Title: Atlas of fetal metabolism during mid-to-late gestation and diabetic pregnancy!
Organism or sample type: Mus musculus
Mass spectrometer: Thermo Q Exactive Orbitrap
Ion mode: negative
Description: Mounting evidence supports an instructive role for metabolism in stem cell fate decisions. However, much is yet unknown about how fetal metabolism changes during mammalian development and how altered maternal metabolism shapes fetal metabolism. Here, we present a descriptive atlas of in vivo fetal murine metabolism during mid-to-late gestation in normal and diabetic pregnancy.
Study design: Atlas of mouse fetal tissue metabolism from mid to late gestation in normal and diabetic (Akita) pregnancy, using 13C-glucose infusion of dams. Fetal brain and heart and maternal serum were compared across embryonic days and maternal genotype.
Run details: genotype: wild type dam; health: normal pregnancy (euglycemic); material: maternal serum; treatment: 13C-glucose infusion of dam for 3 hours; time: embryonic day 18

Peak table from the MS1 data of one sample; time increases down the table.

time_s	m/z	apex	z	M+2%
357	152.0005	5.0e4	-	-
357	320.0881	2.8e4	-	-
357	166.0297	2.4e4	-	-
357	157.0238	2.3e4	-	-
357	267.1076	1.5e4	-	-
360	249.0061	4.9e5	1	6
360	177.0389	3.0e5	1	13
360	153.0263	1.3e5	-	-
360	140.9846	1.0e5	-	-
360	342.1323	9.5e4	-	-
360	155.0002	8.0e4	-	-
360	114.0676	5.6e4	-	-
360	178.0163	5.3e4	-	-
360	413.1344	4.7e4	-	-
360	966.4538	3.5e4	-	-
360	114.0502	3.3e4	-	-
360	361.0721	3.2e4	-	-
360	361.0057	2.9e4	-	-
360	281.0127	2.7e4	-	-
360	406.9004	2.6e4	-	-
360	341.1441	2.5e4	-	-
360	189.0027	2.3e4	-	-
360	967.0114	2.3e4	-	-
360	304.9797	2.2e4	-	-
360	253.0180	2.2e4	-	-
360	194.0404	1.9e4	-	-
360	330.9952	1.5e4	-	-
363	263.0985	3.6e5	1	-
363	334.1005	2.5e5	1	-
363	128.0085	1.3e5	-	-
363	285.0803	1.0e5	-	-
363	212.0218	9.8e4	-	-
363	594.2074	9.7e4	-	-
363	182.9335	9.5e4	-	-
363	140.0700	8.2e4	-	-
363	405.1023	7.7e4	-	-
363	227.0216	7.4e4	-	-
363	336.8967	7.1e4	-	-
363	242.0397	6.6e4	-	-
363	180.0380	6.6e4	-	-
363	160.0057	6.4e4	-	-
363	215.0910	6.1e4	-	-
363	537.1552	5.4e4	-	-
363	356.0820	4.7e4	-	-
363	218.0210	4.5e4	-	-
363	300.0243	4.0e4	-	-
363	545.1869	3.7e4	-	-
363	145.0601	3.3e4	-	-
363	139.0053	3.2e4	-	-
363	184.9303	3.2e4	-	-
363	174.0757	2.7e4	-	-
363	201.0863	2.4e4	-	-
363	302.0338	2.3e4	-	-
363	243.0169	2.3e4	-	-
363	602.2390	2.3e4	-	-
363	208.9332	2.2e4	-	-
363	88.0300	2.2e4	-	-
363	308.0560	2.2e4	-	-
363	350.0744	2.2e4	-	-
363	156.0763	2.2e4	-	-
363	170.0998	2.1e4	-	-
363	408.9833	2.1e4	-	-
363	116.0158	2.0e4	-	-
363	177.0326	1.9e4	-	-
363	174.9453	1.9e4	-	-
363	245.1018	1.8e4	-	-
363	113.0591	1.8e4	-	-
363	227.0912	1.7e4	-	-
363	94.9758	1.6e4	-	-
363	251.0759	1.6e4	-	-
366	312.1187	5.5e5	1	-
366	300.0380	4.7e5	-	-
366	354.0301	4.6e5	1	6
366	151.0595	4.5e5	1	10
366	202.0470	4.5e5	1	-
366	305.0100	3.1e5	-	-
366	252.1076	2.0e5	-	-
366	399.0943	1.6e5	1	-
366	361.1389	1.2e5	-	-
366	114.0180	1.1e5	-	-
366	182.9543	8.8e4	-	-
366	333.0107	7.9e4	-	-
366	324.0708	6.4e4	1	-
366	304.0095	5.9e4	-	-
366	586.1752	5.7e4	-	-
366	182.9950	5.4e4	-	-
366	163.0384	5.3e4	-	-
366	401.1546	5.2e4	-	-
366	141.0652	5.0e4	-	-
366	89.0422	4.7e4	-	-
366	204.0285	4.7e4	-	-
366	289.0611	4.4e4	-	-
366	369.1761	4.4e4	-	-
366	255.0337	4.1e4	-	-
366	352.1344	4.1e4	-	-
366	332.1335	3.7e4	-	-
366	181.0619	3.6e4	-	-
366	283.1133	3.4e4	-	-
366	311.1146	3.2e4	-	-
366	154.0695	3.2e4	-	-
366	243.0859	3.0e4	-	-
366	200.0219	3.0e4	-	-
366	217.1177	2.9e4	-	-
366	144.0649	2.8e4	-	-
366	306.0093	2.6e4	-	-
366	178.0530	2.6e4	-	-
366	247.0812	2.4e4	-	-
366	131.0608	2.4e4	-	-
366	411.0886	2.4e4	-	-
366	162.0390	2.3e4	-	-
366	229.0702	2.3e4	-	-
366	88.0477	2.1e4	-	-
366	233.0654	1.9e4	-	-
366	310.1282	1.9e4	-	-
366	226.1069	1.9e4	-	-
366	259.1174	1.9e4	-	-
366	276.0532	1.6e4	-	-
366	308.0114	1.6e4	-	-
366	107.0485	1.5e4	-	-
369	170.9952	4.8e5	1	4
369	229.0468	4.0e5	1	-
369	277.0850	1.7e5	1	-
369	220.0812	1.2e5	-	-
369	522.2428	1.1e5	-	-
369	295.0827	1.1e5	1	-
369	544.2246	7.9e4	-	-
369	362.0759	6.9e4	-	-
369	520.2634	6.4e4	-	-
369	159.0758	6.4e4	-	-
369	209.0652	5.1e4	-	-
369	216.0860	4.5e4	-	-
369	246.0971	4.0e4	-	-
369	135.0223	4.0e4	-	-
369	542.2451	3.4e4	-	-
369	180.5336	3.3e4	-	-
369	184.9510	3.0e4	-	-
369	473.2231	3.0e4	-	-
369	169.0488	2.8e4	-	-
369	211.0597	2.6e4	-	-
369	244.1177	2.5e4	-	-
369	329.1225	2.3e4	-	-
369	213.0059	2.0e4	-	-
372	132.0285	4.0e5	1	-
372	341.1700	3.1e5	1	-
372	334.9899	1.1e5	-	-
372	120.0649	9.3e4	-	-
372	316.9792	8.7e4	-	-
372	339.1906	7.6e4	-	-
372	115.0019	7.6e4	-	-
372	292.1502	6.6e4	-	-
372	180.0927	4.6e4	-	-
372	346.1601	3.8e4	-	-
372	217.0814	3.6e4	-	-
372	966.3434	3.4e4	3	-
372	552.2564	3.3e4	-	-
372	267.0821	3.2e4	-	-
372	333.9937	3.1e4	-	-
372	283.0671	3.0e4	-	-
372	966.2308	2.7e4	3	-
372	175.0233	2.7e4	-	-
372	315.9828	2.6e4	-	-
372	309.0193	2.0e4	-	-
376	138.0382	2.9e5	-	-
376	137.0349	1.8e5	-	-
376	205.0701	1.1e5	-	-
376	158.1169	9.1e4	-	-
376	363.1518	7.1e4	-	-
376	290.0869	5.9e4	-	-
376	135.0336	5.3e4	-	-
376	135.0327	3.3e4	-	-
376	160.0961	3.2e4	-	-
376	417.1497	3.1e4	-	-
376	238.0059	3.1e4	-	-
376	83.0122	2.5e4	-	-
376	361.1728	2.2e4	-	-
376	182.9800	2.2e4	-	-
376	502.2749	2.1e4	-	-
376	255.0584	2.1e4	-	-
376	159.0394	1.7e4	-	-
376	200.0546	1.7e4	-	-
379	139.0416	3.5e5	-	-
379	164.0371	3.4e5	-	-
379	220.1176	1.4e5	-	-
379	189.0865	1.3e5	-	-
379	193.0702	1.0e5	-	-
379	99.0435	7.5e4	-	-
379	201.1230	7.4e4	-	-
379	134.9862	6.2e4	-	-
379	230.9954	5.4e4	-	-
379	338.0022	4.7e4	-	-
379	356.1182	4.4e4	-	-
379	182.9292	3.3e4	-	-
379	258.1082	2.7e4	-	-
379	262.1285	2.5e4	-	-
379	203.1023	2.3e4	-	-
379	132.0649	2.1e4	-	-
379	135.0070	2.1e4	-	-
379	166.0330	1.9e4	-	-
379	86.0231	1.4e4	-	-
382	172.9563	2.3e5	-	-
382	245.1130	1.2e5	-	-
382	308.9937	8.9e4	-	-
382	182.9712	8.1e4	-	-
382	135.0118	7.4e4	-	-
382	141.0152	7.2e4	-	-
382	347.0567	6.0e4	-	-
382	372.1129	5.1e4	-	-
382	243.1224	5.0e4	-	-
382	185.0052	4.7e4	-	-
382	327.1580	4.4e4	-	-
382	342.1176	2.3e4	-	-
382	348.1379	2.1e4	-	-
382	231.0859	1.8e4	-	-
382	182.9759	1.7e4	-	-
382	197.9561	1.7e4	-	-
382	135.0351	1.7e4	-	-
385	287.0508	4.2e5	1	-
385	146.0442	2.2e5	-	-
385	116.0336	1.4e5	-	-
385	133.0125	1.4e5	-	-
385	227.1022	1.1e5	-	-
385	111.0183	7.9e4	-	-
385	262.1219	6.9e4	-	-
385	195.0734	6.4e4	-	-
385	175.0596	5.5e4	-	-
385	359.0967	5.2e4	-	-
385	341.1197	4.0e4	-	-
385	966.7888	3.4e4	-	-
385	182.9752	3.0e4	-	-
385	154.9455	2.9e4	-	-
385	246.0045	2.4e4	-	-
385	315.0916	2.3e4	-	-
385	134.9715	2.0e4	-	-
385	94.9821	1.8e4	-	-
385	174.9530	1.7e4	-	-
385	88.0024	1.6e4	-	-
389	103.0020	1.4e5	-	-
389	173.0804	9.2e4	-	-
389	248.0586	6.9e4	-	-
389	122.9659	5.8e4	-	-
389	228.9940	5.8e4	-	-
389	309.0056	5.8e4	-	-
389	284.1240	4.2e4	-	-
389	207.0496	3.9e4	-	-
389	404.1037	3.4e4	-	-
389	340.9844	3.2e4	-	-
389	188.9378	3.2e4	-	-
389	298.9121	3.1e4	-	-
389	209.0439	2.8e4	-	-
389	405.1509	2.6e4	-	-
389	367.0642	1.9e4	-	-
389	220.1455	1.8e4	-	-
392	303.0568	5.7e5	1	-
392	102.0544	3.3e5	-	-
392	191.0545	2.5e5	-	-
392	189.0013	2.1e5	-	-
392	331.0516	1.7e5	-	-
392	378.1070	8.9e4	-	-
392	167.0115	7.6e4	-	-
392	361.0621	7.5e4	-	-
392	167.0779	5.4e4	-	-
392	301.0415	5.1e4	-	-
392	251.0022	4.8e4	-	-
392	359.0829	3.9e4	-	-
392	345.0672	3.4e4	-	-
392	311.0025	3.2e4	-	-
392	123.9004	2.5e4	-	-
392	166.0118	2.2e4	-	-
392	230.9849	1.8e4	-	-
395	197.0205	4.0e5	-	-
395	333.0671	2.0e5	-	-
395	357.0296	1.4e5	-	-
395	318.0000	1.0e5	-	-
395	210.9998	9.9e4	-	-
395	359.0464	9.5e4	-	-
395	347.0827	7.8e4	-	-
395	393.1133	5.4e4	-	-
395	178.0704	4.7e4	-	-
395	279.0517	4.6e4	-	-
395	154.0162	4.4e4	-	-
395	365.0487	4.4e4	-	-
395	246.9595	4.0e4	-	-
398	205.0362	5.5e5	-	-
398	142.9155	2.8e5	-	-
398	140.9175	2.7e5	-	-
398	125.0339	2.6e5	-	-
398	224.9781	2.6e5	-	-
398	425.1043	2.4e5	-	-
398	214.9542	1.9e5	-	-
398	216.9525	1.8e5	-	-
398	167.0428	1.7e5	-	-
398	228.9703	1.1e5	-	-
398	316.0020	1.1e5	-	-
398	230.9683	1.0e5	-	-
398	135.0098	6.5e4	-	-
398	124.0134	5.4e4	-	-
398	81.0442	5.2e4	-	-
398	205.5379	5.2e4	-	-
398	260.0867	3.8e4	-	-
398	444.9578	3.7e4	-	-
398	94.9914	2.9e4	-	-
401	252.8828	5.9e5	-	-
401	411.0806	5.7e5	1	-
401	168.0168	2.4e5	-	-
401	341.0068	2.3e5	-	-
401	279.0027	1.8e5	-	-
401	214.7815	1.6e5	-	-
401	167.0121	1.5e5	-	-
401	216.7792	1.4e5	-	-
401	96.9774	1.3e5	-	-
401	342.0101	1.2e5	-	-
401	167.0753	1.2e5	-	-
401	171.0646	1.2e5	-	-
401	167.0136	1.2e5	-	-
401	167.0268	1.1e5	-	-
401	185.0205	9.7e4	-	-
401	199.8034	9.5e4	-	-
401	340.0125	8.7e4	-	-
401	330.8598	8.4e4	-	-
401	332.8577	8.4e4	-	-
401	305.0435	7.5e4	-	-
401	218.7767	7.1e4	-	-
401	212.7843	6.9e4	-	-
401	137.0326	6.6e4	-	-
401	176.9031	6.5e4	-	-
401	255.8802	6.2e4	-	-
401	203.0911	5.0e4	-	-
401	433.0624	4.7e4	-	-
401	167.0053	4.3e4	-	-
401	196.0728	4.3e4	-	-
401	359.1553	3.7e4	-	-
401	323.0774	3.3e4	-	-
404	254.8807	5.8e5	-	-
404	239.1136	3.4e5	-	-
404	269.0137	2.2e5	-	-
404	182.8234	2.2e5	-	-
404	202.9961	2.0e5	-	-
404	197.8064	1.9e5	-	-
404	166.9955	1.6e5	-	-
404	296.0630	1.6e5	-	-
404	267.0168	1.5e5	-	-
404	239.0022	1.4e5	-	-
404	272.0531	1.3e5	-	-
404	166.9619	1.3e5	-	-
404	96.9800	1.2e5	-	-
404	180.8254	1.1e5	-	-
404	297.0569	9.8e4	-	-
404	267.9910	9.4e4	-	-
404	184.8214	9.3e4	-	-
404	204.9935	7.9e4	-	-
404	134.8930	7.4e4	-	-
404	282.1180	7.1e4	-	-
404	201.0752	6.7e4	-	-
404	167.0253	6.3e4	-	-
404	273.1080	6.2e4	-	-
404	253.8823	5.6e4	-	-
404	274.0501	4.0e4	-	-
407	360.0282	4.1e5	1	99
407	286.9106	4.0e5	-	-
407	138.8736	3.9e5	-	-
407	136.8758	3.7e5	-	-
407	110.9740	3.5e5	-	-
407	225.0641	3.5e5	-	-
407	366.0477	3.4e5	-	-
407	330.9173	3.3e5	-	-
407	181.0702	3.2e5	1	-
407	368.0458	2.9e5	-	-
407	312.9069	2.7e5	-	-
407	209.9326	2.7e5	-	-
407	285.0440	2.3e5	-	-
407	292.0032	1.7e5	-	-
407	330.0178	1.6e5	-	-
407	288.9077	1.6e5	-	-
407	290.0053	1.5e5	-	-
407	332.9142	1.5e5	-	-
407	130.9555	1.4e5	-	-
407	332.0157	1.3e5	-	-
407	314.9036	1.2e5	-	-
407	140.8707	1.2e5	-	-
407	80.9636	1.2e5	-	-
407	232.9232	1.1e5	-	-
407	211.9298	9.6e4	-	-
407	187.0902	9.4e4	-	-
407	236.0761	9.1e4	-	-
407	222.0639	9.0e4	-	-
407	329.9208	8.8e4	-	-
407	311.9105	8.3e4	-	-
407	138.0179	8.3e4	-	-
407	258.9198	7.8e4	-	-
407	196.8322	7.3e4	-	-
407	132.9525	6.8e4	-	-
407	203.0547	6.7e4	-	-
407	160.0233	6.7e4	-	-
407	188.0914	6.2e4	-	-
407	96.9550	6.0e4	-	-
407	274.1035	5.5e4	-	-
407	349.9613	4.7e4	-	-
410	282.1092	5.9e5	-	-
410	250.0919	5.8e5	-	-
410	256.1121	5.1e5	-	-
